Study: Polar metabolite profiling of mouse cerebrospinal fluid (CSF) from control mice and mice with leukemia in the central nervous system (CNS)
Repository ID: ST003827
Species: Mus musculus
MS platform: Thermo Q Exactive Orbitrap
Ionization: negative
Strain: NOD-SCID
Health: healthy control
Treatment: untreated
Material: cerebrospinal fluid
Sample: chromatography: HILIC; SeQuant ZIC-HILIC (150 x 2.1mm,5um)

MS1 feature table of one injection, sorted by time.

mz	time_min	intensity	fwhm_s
213.982	12.77	1.6e6	50
257.982	12.77	1.2e6	5
96.970	12.79	4.6e6	13
349.042	12.79	2.8e6	15
130.999	12.79	1.6e6	40
387.058	12.79	1.4e6	13
304.031	12.79	1.2e6	11
301.020	12.79	1.1e6	34
289.020	12.79	1.1e6	18
270.992	12.79	9.4e5	21
257.030	12.79	6.5e5	17
372.058	12.79	5.9e5	12
185.009	12.79	4.6e5	15
219.015	12.82	4.3e6	11
201.004	12.82	1.4e6	13
297.026	12.82	1.1e6	15
317.052	12.82	7.8e5	20
331.031	12.85	2.1e6	15
352.053	12.85	7.0e5	31
449.058	12.85	6.1e5	18
396.961	12.87	3.7e6	4
362.993	12.87	1.7e6	6
257.982	12.87	1.2e6	4
512.956	12.87	7.7e5	5
148.062	12.87	6.3e5	358
295.885	12.87	6.2e5	21
297.883	12.87	4.6e5	21
259.985	12.87	4.2e5	3
261.025	12.90	1.3e6	28
265.020	12.90	5.8e5	16
259.985	12.95	8.3e5	5
423.023	12.95	5.1e5	3
512.956	12.95	2.8e6	4
257.982	12.95	2.7e6	4
350.976	12.95	8.9e5	5
276.988	12.95	4.7e5	5
278.980	12.98	4.4e5	10
259.010	13.01	6.5e5	34
256.955	13.03	6.2e5	15
190.008	13.03	5.6e5	29
216.015	13.03	4.6e5	29
248.024	13.06	1.0e6	13
237.008	13.06	9.9e5	13
116.979	13.06	4.4e5	8
112.988	13.06	4.2e5	18
116.987	13.09	4.2e5	13
204.034	13.12	6.5e5	16
96.970	13.17	4.3e6	185
235.010	13.17	4.0e6	10
273.025	13.17	1.4e6	18
353.037	13.17	7.4e5	15
320.063	13.17	4.9e5	11
276.073	13.20	4.7e5	10
239.020	13.22	3.1e6	11
361.042	13.22	2.9e6	12
271.010	13.22	1.4e6	16
301.021	13.24	1.2e6	28
243.015	13.24	6.0e5	23
117.019	13.25	3.1e6	205
145.098	13.25	1.9e6	19
219.015	13.25	1.4e6	15
197.009	13.25	5.6e5	16
362.993	13.28	2.5e6	3
127.004	13.28	2.2e6	10
275.013	13.28	1.6e6	3
426.938	13.28	1.4e6	3
372.058	13.28	9.8e5	12
257.982	13.28	9.1e5	3
166.054	13.28	5.9e5	300
321.047	13.28	5.9e5	18
330.047	13.28	5.6e5	21
333.019	13.28	5.2e5	4
307.989	13.28	5.0e5	5
287.041	13.28	4.4e5	31
159.030	13.33	4.1e6	13
275.041	13.33	2.1e6	14
308.034	13.33	1.4e6	21
169.014	13.36	8.1e5	24
228.999	13.36	4.7e5	17
306.047	13.36	4.3e5	13
245.030	13.38	4.8e6	16
345.047	13.39	6.0e5	23
126.056	13.39	4.3e5	60
338.045	13.41	1.9e6	21
348.030	13.41	1.6e6	15
204.999	13.41	1.4e6	15
362.994	13.43	1.1e6	3
426.938	13.43	6.7e5	3
213.004	13.47	7.1e5	21
339.047	13.49	5.0e5	19
289.021	13.49	5.5e6	13
173.104	13.49	4.6e6	6
341.052	13.49	1.2e6	13
187.025	13.49	5.1e5	29
247.010	13.49	4.6e5	11
393.068	13.49	4.3e5	28
187.966	13.52	5.4e6	13
198.004	13.52	2.3e6	53
143.976	13.52	2.1e6	13
265.020	13.55	1.2e6	12
303.036	13.55	1.1e6	21
391.053	13.55	8.8e5	21
333.047	13.55	6.7e5	18
394.063	13.55	5.0e5	12
259.046	13.57	4.8e5	15
215.997	13.60	7.0e5	18
405.080	13.60	5.4e5	12
127.004	13.68	3.9e6	34
131.083	13.68	1.7e6	19
195.086	13.68	4.6e5	21
166.015	13.68	4.3e5	189
183.113	13.71	2.4e6	19
306.986	13.74	4.3e6	7
257.982	13.74	9.9e5	5
287.005	13.76	1.1e6	13
374.045	13.82	1.9e6	14
157.014	13.90	7.4e5	13
317.016	13.90	6.6e5	48
231.015	13.92	1.2e6	16
419.048	13.92	7.6e5	43
257.030	13.92	6.1e5	35
334.042	13.92	5.0e5	13
165.019	13.92	4.8e5	235
437.058	13.92	4.7e5	22
283.010	13.95	5.5e5	23
218.031	14.01	4.3e5	13
255.015	14.03	8.7e5	21
225.004	14.03	5.9e5	31
308.026	14.03	5.4e5	13
359.026	14.05	8.9e5	19
313.004	14.06	1.0e6	130
335.026	14.11	4.6e5	43
343.031	14.17	1.1e6	39
522.074	14.17	5.5e5	11
133.014	14.20	1.1e6	18
273.025	14.22	1.5e6	39
259.010	14.28	9.6e5	17
257.982	14.30	7.3e5	3
360.058	14.32	1.3e6	13
173.009	14.33	1.9e6	18
228.999	14.33	7.3e5	13
370.042	14.33	6.5e5	18
285.025	14.33	5.4e5	27
197.009	14.44	6.7e5	28
257.982	14.47	1.9e6	3
259.984	14.47	7.4e5	4
276.988	14.47	4.5e5	4
227.020	14.52	3.5e6	27
89.024	14.52	3.3e6	122
127.004	14.52	1.4e6	62
389.037	14.52	6.6e5	26
137.024	14.55	4.6e5	67
319.031	14.57	2.9e6	13
289.020	14.63	1.0e6	21
116.929	14.66	7.4e5	63
287.005	14.68	8.2e5	15
112.937	14.74	4.5e6	21
299.005	14.74	1.5e6	18
306.986	14.76	4.0e6	7
257.982	14.76	1.5e6	3
271.010	14.76	1.5e6	31
790.942	14.76	1.2e6	8
259.984	14.76	4.6e5	4
291.036	14.78	4.2e5	16
149.009	14.82	6.2e5	15
88.988	14.85	3.4e6	78
257.982	14.93	4.7e5	3
272.883	14.95	8.7e5	93
325.021	14.95	4.4e5	18
228.999	14.98	8.2e5	13
194.906	15.04	2.5e6	117
306.986	15.12	4.8e6	5
257.982	15.12	1.1e6	5
259.985	15.12	4.5e5	4
313.020	15.14	6.3e5	16
311.005	15.14	4.5e5	23
335.026	15.23	1.6e6	11
381.988	15.23	1.0e6	15
447.043	15.23	4.2e5	28
364.992	15.33	1.1e6	5
426.938	15.33	7.2e5	7
88.004	15.33	1.7e6	44
304.998	15.33	5.0e5	18
213.999	15.33	4.6e5	59
198.954	15.33	4.5e5	226
306.986	15.36	5.2e6	3
257.982	15.36	2.3e6	3
259.985	15.36	5.3e5	4
75.009	15.41	2.0e6	6
257.982	15.47	7.0e5	4
145.014	15.52	4.9e6	46
378.989	15.60	1.2e6	17
127.004	15.60	1.1e6	13
147.030	15.63	5.4e6	21
101.024	15.63	1.1e6	52
411.999	15.63	9.8e5	13
790.942	15.66	4.2e6	5
257.982	15.66	2.4e6	3
259.985	15.66	1.1e6	3
276.988	15.66	6.1e5	3
